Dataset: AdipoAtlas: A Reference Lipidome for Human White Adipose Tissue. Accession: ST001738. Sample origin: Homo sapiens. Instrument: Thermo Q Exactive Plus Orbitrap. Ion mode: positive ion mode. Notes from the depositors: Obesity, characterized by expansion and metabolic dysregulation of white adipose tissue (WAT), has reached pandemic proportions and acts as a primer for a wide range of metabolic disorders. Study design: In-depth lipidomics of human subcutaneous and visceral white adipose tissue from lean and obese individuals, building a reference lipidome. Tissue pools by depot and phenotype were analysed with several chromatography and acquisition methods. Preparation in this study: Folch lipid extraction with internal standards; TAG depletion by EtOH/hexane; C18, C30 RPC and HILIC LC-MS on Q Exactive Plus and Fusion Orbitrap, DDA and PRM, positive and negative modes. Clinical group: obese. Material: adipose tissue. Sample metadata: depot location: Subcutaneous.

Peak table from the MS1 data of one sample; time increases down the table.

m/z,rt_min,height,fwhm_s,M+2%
145.017,38.90,2.2e6,4,-
146.980,38.91,8.3e6,6,-
149.023,38.92,3.2e6,3,-
144.982,38.93,1.8e7,10,-
159.011,38.93,2.3e6,5,-
226.952,38.94,3.8e6,2,-
214.095,38.94,2.0e6,6,-
145.017,38.99,2.3e6,8,-
105.954,39.01,2.0e6,4,-
141.001,39.01,8.4e6,8,-
158.027,39.02,2.9e7,9,-
214.095,39.03,2.5e6,20,-
144.982,39.07,1.9e7,6,-
103.956,39.07,4.8e6,7,-
159.011,39.07,2.4e6,6,-
146.980,39.09,8.9e6,10,-
159.011,39.09,2.5e6,6,-
141.001,39.13,8.5e6,11,-
214.084,39.14,2.4e6,16,-
144.982,39.14,1.9e7,10,-
231.116,39.14,9.6e6,1540,-
103.956,39.14,4.6e6,3,-
149.023,39.16,3.4e6,13,-
145.017,39.18,2.3e6,4,-
226.952,39.22,4.4e6,15,-
103.956,39.23,4.6e6,6,-
214.095,39.23,2.2e6,8,-
159.011,39.27,2.4e6,7,-
164.013,39.28,2.6e6,15,-
177.055,39.29,2.2e6,70,-
149.023,39.30,3.3e6,16,-
158.027,39.33,2.9e7,3,-
103.956,39.33,4.8e6,3,-
214.084,39.33,3.0e6,4,-
141.001,39.33,8.5e6,7,-
105.954,39.33,2.4e6,21,-
214.085,39.35,2.4e6,7,-
145.017,39.39,2.3e6,9,-
159.011,39.39,2.3e6,5,-
158.027,39.40,2.7e7,4,-
141.001,39.41,8.5e6,9,-
226.952,39.41,4.3e6,9,-
158.027,39.44,2.7e7,3,-
146.980,39.46,9.5e6,19,-
164.013,39.46,2.5e6,7,-
159.011,39.46,2.2e6,6,-
144.982,39.47,1.9e7,8,-
105.954,39.47,2.3e6,7,-
199.189,39.47,2.3e6,10,-
103.956,39.48,5.1e6,10,-
125.987,39.50,1.9e6,6,-
158.027,39.51,2.8e7,5,-
226.952,39.56,4.2e6,12,-
144.982,39.57,1.9e7,3,-
214.084,39.57,2.5e6,16,-
164.013,39.57,2.1e6,2,-
159.011,39.57,2.0e6,3,-
102.128,39.58,1.1e8,3,-
141.000,39.58,8.4e6,2,-
159.011,39.60,2.6e6,9,-
145.017,39.60,2.6e6,6,-
105.954,39.63,2.3e6,17,-
214.085,39.63,2.3e6,10,-
118.087,39.63,1.9e6,29,-
158.027,39.64,2.8e7,10,-
141.001,39.64,8.5e6,4,-
103.956,39.64,5.2e6,4,-
214.095,39.65,2.3e6,35,-
146.980,39.66,8.9e6,8,-
103.956,39.67,4.6e6,4,-
164.013,39.67,2.8e6,6,-
214.084,39.67,2.3e6,16,-
144.982,39.68,1.9e7,4,-
141.000,39.68,8.5e6,4,-
100.076,39.69,4.7e6,29,-
164.013,39.70,2.1e6,2,-
144.982,39.71,1.7e7,3,-
141.001,39.74,8.3e6,9,-
159.011,39.75,2.1e6,5,-
103.956,39.78,4.8e6,8,-
199.189,39.78,2.2e6,31,-
158.027,39.80,2.7e7,6,-
105.954,39.81,2.2e6,5,-
146.980,39.83,8.8e6,10,-
102.128,39.84,1.1e8,3,-
164.013,39.84,2.8e6,9,-
145.017,39.84,2.4e6,8,-
158.027,39.85,2.7e7,4,5
226.952,39.88,4.2e6,9,-
214.085,39.88,2.4e6,10,-
103.956,39.89,4.9e6,5,-
159.011,39.92,2.8e6,13,-
164.013,39.92,2.4e6,8,-
214.084,39.95,2.7e6,11,-
217.089,39.96,1.9e6,75,-
144.982,39.97,1.9e7,15,-
103.956,39.97,4.8e6,3,-
226.952,39.97,4.2e6,12,-
149.023,39.98,3.3e6,9,-
145.017,39.99,2.3e6,5,-
125.987,40.01,1.9e6,26,-
214.095,40.02,2.4e6,32,-
164.013,40.03,2.5e6,4,-
146.980,40.04,9.4e6,5,-
103.956,40.04,4.9e6,4,-
105.954,40.04,2.5e6,21,-
159.011,40.06,2.4e6,8,-
144.982,40.07,2.0e7,7,-
146.980,40.07,9.4e6,4,-
103.956,40.08,4.8e6,6,-
199.189,40.08,1.9e6,3,-
141.001,40.10,8.0e6,4,-
164.013,40.10,2.7e6,7,-
145.017,40.11,2.3e6,3,-
214.084,40.12,2.4e6,15,-
158.027,40.16,2.7e7,6,-
103.956,40.16,4.9e6,7,-
226.952,40.16,4.1e6,5,-
149.023,40.16,3.4e6,7,-
159.011,40.21,2.1e6,4,-
125.987,40.21,2.0e6,9,-
164.013,40.22,2.6e6,4,-
144.982,40.23,2.0e7,11,-
146.980,40.23,9.2e6,7,-
149.023,40.26,3.6e6,3,-
158.027,40.27,2.9e7,6,-
141.001,40.27,8.6e6,18,-
103.956,40.28,5.1e6,18,-
105.954,40.28,2.4e6,5,-
146.980,40.30,9.5e6,8,-
214.085,40.30,2.6e6,12,-
105.954,40.30,2.3e6,6,-
158.027,40.31,2.9e7,2,-
226.952,40.32,4.2e6,10,-
145.017,40.33,2.7e6,24,-
149.024,40.34,3.4e6,13,-
164.013,40.34,2.7e6,11,-
159.011,40.35,2.5e6,6,-
158.027,40.36,2.7e7,6,-
159.011,40.39,2.3e6,3,-
146.980,40.41,9.4e6,4,-
144.982,40.42,2.0e7,9,-
141.001,40.42,8.6e6,8,-
158.027,40.46,2.8e7,2,-
146.980,40.46,8.8e6,3,-
214.085,40.48,2.4e6,15,-
214.095,40.50,2.4e6,33,-
158.027,40.51,2.8e7,3,-
141.000,40.55,7.8e6,2,-
158.027,40.56,2.6e7,3,-
144.982,40.58,2.0e7,10,-
141.001,40.58,8.6e6,5,-
214.085,40.58,2.3e6,13,-
158.027,40.59,2.7e7,3,-
226.952,40.61,4.2e6,27,-
159.011,40.61,2.3e6,4,-
118.087,40.61,1.9e6,94,-
146.980,40.62,9.7e6,15,-
149.023,40.64,3.5e6,10,-
159.011,40.65,2.2e6,2,-
158.027,40.66,3.0e7,10,-
100.076,40.67,4.4e6,17,-
125.987,40.67,1.9e6,28,-
164.013,40.68,3.2e6,8,-
159.011,40.68,2.8e6,3,-
145.017,40.68,2.6e6,5,-
214.084,40.71,2.5e6,9,-
103.956,40.72,5.4e6,4,-
159.011,40.75,2.5e6,3,-
146.980,40.80,9.3e6,9,-
158.027,40.80,2.9e7,6,5
144.982,40.80,2.1e7,9,-
103.956,40.80,5.4e6,5,-
214.085,40.82,2.7e6,16,-
105.954,40.83,2.6e6,33,-
159.011,40.85,2.4e6,6,-
214.095,40.88,2.2e6,21,-
103.956,40.91,5.2e6,8,-
164.013,40.92,2.8e6,13,-
159.011,40.93,2.8e6,8,-
145.017,40.93,2.5e6,4,-
144.982,40.99,2.1e7,11,-
103.956,40.99,5.2e6,4,-
105.954,40.99,2.5e6,5,-
146.980,41.00,9.6e6,9,-
141.001,41.00,8.3e6,6,-
215.089,41.00,2.7e6,959,-
214.084,41.00,2.4e6,8,-
149.023,41.01,3.3e6,6,-
125.987,41.03,1.9e6,7,-
103.956,41.05,5.0e6,3,-
214.084,41.07,2.5e6,7,-
159.030,41.07,1.9e6,18,-
141.001,41.08,8.5e6,5,-
149.023,41.09,3.4e6,5,-
105.954,41.09,2.4e6,11,-
145.017,41.10,2.4e6,8,-
103.956,41.11,5.5e6,8,-
141.001,41.12,8.4e6,6,-
226.952,41.12,4.3e6,3,-
159.011,41.12,2.1e6,3,-
100.076,41.13,4.4e6,13,-
214.084,41.17,2.6e6,15,-
158.027,41.18,2.8e7,7,-
159.011,41.19,2.2e6,3,-
216.086,41.23,1.7e7,363,-
214.095,41.24,2.2e6,17,-
164.013,41.25,2.8e6,4,-
103.956,41.25,5.1e6,5,-
158.027,41.26,2.7e7,9,-
212.074,41.26,2.6e6,1205,-
199.189,41.26,2.4e6,32,-
145.017,41.28,2.5e6,13,-
100.076,41.29,4.6e6,18,-
125.986,41.31,2.0e6,22,-
149.023,41.31,3.4e6,13,-
103.956,41.32,5.0e6,3,-
144.982,41.33,2.1e7,12,-
146.980,41.34,1.0e7,27,-
159.011,41.34,2.5e6,7,-
214.084,41.35,2.6e6,20,-
144.982,41.38,2.0e7,4,-
158.027,41.40,2.8e7,3,-
141.000,41.40,8.4e6,4,-
164.013,41.44,2.9e6,3,-
159.011,41.44,2.5e6,7,-
158.027,41.46,2.8e7,5,-
146.980,41.49,9.7e6,4,-
103.956,41.49,5.0e6,3,-
141.000,41.51,8.2e6,4,-
164.013,41.53,2.8e6,8,-
159.011,41.53,2.4e6,5,-
103.956,41.55,5.2e6,6,-
158.027,41.56,2.8e7,5,-
159.011,41.57,2.1e6,3,-
158.027,41.60,2.7e7,3,-
144.982,41.60,2.1e7,7,-
164.013,41.63,2.5e6,4,-
105.954,41.63,2.4e6,6,-
214.095,41.64,2.6e6,76,-
158.027,41.65,2.8e7,3,-
100.076,41.65,4.1e6,6,-
149.023,41.66,3.3e6,5,-
158.027,41.71,3.0e7,7,-
217.089,41.71,2.1e6,281,-
164.013,41.72,2.8e6,5,-
144.982,41.74,2.2e7,8,-
146.980,41.75,1.0e7,22,-
164.013,41.75,2.6e6,2,-
103.956,41.76,5.4e6,2,-
100.076,41.76,4.4e6,15,-
159.011,41.77,2.4e6,3,-
199.189,41.77,2.1e6,4,-
149.023,41.80,3.1e6,4,-
159.011,41.82,2.5e6,5,-
158.027,41.83,2.7e7,5,-
105.954,41.85,2.7e6,3,-
125.986,41.85,1.9e6,40,-
144.982,41.86,2.1e7,2,-
141.000,41.88,8.5e6,6,-
103.956,41.89,5.4e6,7,-
158.027,41.91,2.8e7,3,-
214.084,41.91,2.9e6,20,-
105.954,41.91,2.7e6,14,-
158.027,41.98,2.7e7,5,-
226.952,42.00,4.1e6,18,-
100.076,42.01,4.5e6,7,-
164.013,42.01,3.0e6,11,-
158.027,42.02,2.8e7,7,-
214.084,42.03,2.8e6,11,-
164.013,42.06,2.9e6,4,-
159.011,42.06,2.6e6,9,-
103.956,42.08,5.5e6,6,-
145.017,42.08,2.5e6,13,-
141.000,42.10,8.3e6,3,-
214.085,42.10,2.0e6,3,-
144.982,42.11,2.2e7,7,-
149.023,42.14,3.3e6,5,-
159.011,42.14,2.5e6,4,-
214.084,42.14,2.6e6,8,-
226.952,42.15,4.1e6,8,-
177.055,42.16,2.3e6,164,-
159.011,42.17,2.4e6,3,-
141.000,42.19,8.5e6,7,-
103.956,42.19,5.2e6,3,-
149.023,42.20,3.2e6,2,-
105.954,42.21,2.5e6,8,-
103.132,42.22,8.4e6,2,-
214.084,42.22,2.5e6,8,-
159.011,42.23,2.5e6,10,-
149.023,42.24,3.2e6,3,-
141.000,42.25,8.6e6,2,-
199.189,42.26,2.0e6,2,-
144.982,42.27,2.3e7,16,-
146.980,42.27,1.0e7,47,-
158.027,42.27,2.9e7,5,-
216.086,42.27,1.6e7,142,-
103.956,42.27,5.8e6,7,-
141.000,42.28,9.0e6,3,-
149.023,42.28,3.4e6,4,-
100.076,42.29,4.5e6,27,-
118.087,42.32,2.0e6,143,-
149.023,42.33,3.4e6,10,-
125.987,42.37,1.9e6,19,-
214.084,42.38,2.6e6,11,-
159.030,42.38,1.9e6,7,-
103.956,42.40,5.4e6,6,-
214.084,42.41,2.6e6,10,-
159.011,42.41,2.4e6,8,-
226.952,42.46,4.1e6,12,-
144.982,42.46,2.1e7,4,-
158.027,42.47,2.9e7,6,-
141.000,42.47,8.8e6,2,-
103.956,42.47,5.7e6,5,-
164.013,42.49,2.9e6,9,-
149.023,42.52,3.2e6,4,-
159.011,42.52,2.0e6,2,-
144.982,42.53,2.2e7,4,-
141.001,42.53,8.3e6,5,-
105.954,42.53,2.7e6,13,-
164.013,42.56,2.7e6,5,-
214.085,42.58,2.5e6,13,-
144.982,42.59,2.2e7,5,-
103.956,42.59,5.9e6,6,-
214.095,42.60,2.2e6,9,-
149.023,42.62,3.4e6,6,-
159.011,42.63,2.2e6,9,-
158.027,42.65,2.8e7,11,-
214.084,42.66,2.7e6,10,-
103.956,42.67,5.8e6,9,-
141.001,42.68,8.8e6,7,-
105.954,42.68,2.8e6,14,-
103.132,42.69,8.7e6,18,-
145.017,42.69,2.5e6,10,-
146.980,42.71,9.9e6,4,-
164.013,42.72,2.8e6,9,-
159.011,42.72,2.5e6,7,-
145.017,42.74,2.2e6,3,-
164.013,42.75,2.8e6,4,-
226.952,42.77,4.2e6,18,-
144.982,42.78,2.2e7,8,-
146.980,42.78,1.0e7,3,-
236.072,42.78,5.6e6,1176,-
141.001,42.78,8.8e6,9,-
103.956,42.78,6.0e6,9,-
146.980,42.81,1.1e7,5,-
214.085,42.81,2.9e6,13,-
149.023,42.83,3.5e6,12,-
158.027,42.85,2.9e7,10,4
100.076,42.87,4.5e6,20,-
145.017,42.87,2.4e6,6,-
214.085,42.87,2.4e6,9,-
141.001,42.89,8.3e6,6,-
149.023,42.94,3.5e6,15,-
159.011,42.94,2.2e6,9,-
125.987,42.95,2.1e6,16,-
214.084,42.96,2.4e6,6,-
145.017,42.97,2.5e6,10,-
226.952,42.97,4.1e6,9,-
214.095,42.98,2.6e6,40,-
144.982,43.00,2.3e7,8,-
105.954,43.00,2.5e6,7,-
158.027,43.01,2.9e7,7,-
146.980,43.01,1.1e7,18,-
103.956,43.01,5.6e6,4,-
214.084,43.03,2.3e6,7,-
158.027,43.06,2.7e7,2,-
145.017,43.06,2.2e6,2,-
103.956,43.07,5.7e6,3,-
214.084,43.10,2.7e6,11,-
144.982,43.11,2.3e7,5,-
103.956,43.11,6.1e6,4,-
164.013,43.11,2.8e6,11,-
158.027,43.13,2.8e7,5,-
226.952,43.13,4.0e6,3,-
159.011,43.15,2.6e6,6,-
158.027,43.19,2.8e7,4,-
105.954,43.20,2.8e6,9,-
214.084,43.20,2.6e6,10,-
144.982,43.21,2.3e7,12,48
103.956,43.21,5.7e6,6,-
159.031,43.22,2.0e6,16,-
226.952,43.23,4.3e6,15,-
159.011,43.25,2.5e6,3,-
145.017,43.25,2.4e6,11,-
149.023,43.27,3.6e6,9,-
158.027,43.28,2.8e7,5,-
141.001,43.29,8.6e6,21,-
159.011,43.30,2.2e6,3,-
103.956,43.31,5.6e6,4,-
164.013,43.36,2.9e6,12,-
158.027,43.37,2.8e7,3,-
141.001,43.37,8.9e6,9,-
100.076,43.38,4.4e6,13,-
177.055,43.39,2.2e6,42,-
159.011,43.40,2.7e6,8,-
145.017,43.40,2.4e6,3,-
214.085,43.41,2.4e6,16,-
158.027,43.42,2.7e7,4,-
146.980,43.42,1.1e7,13,-
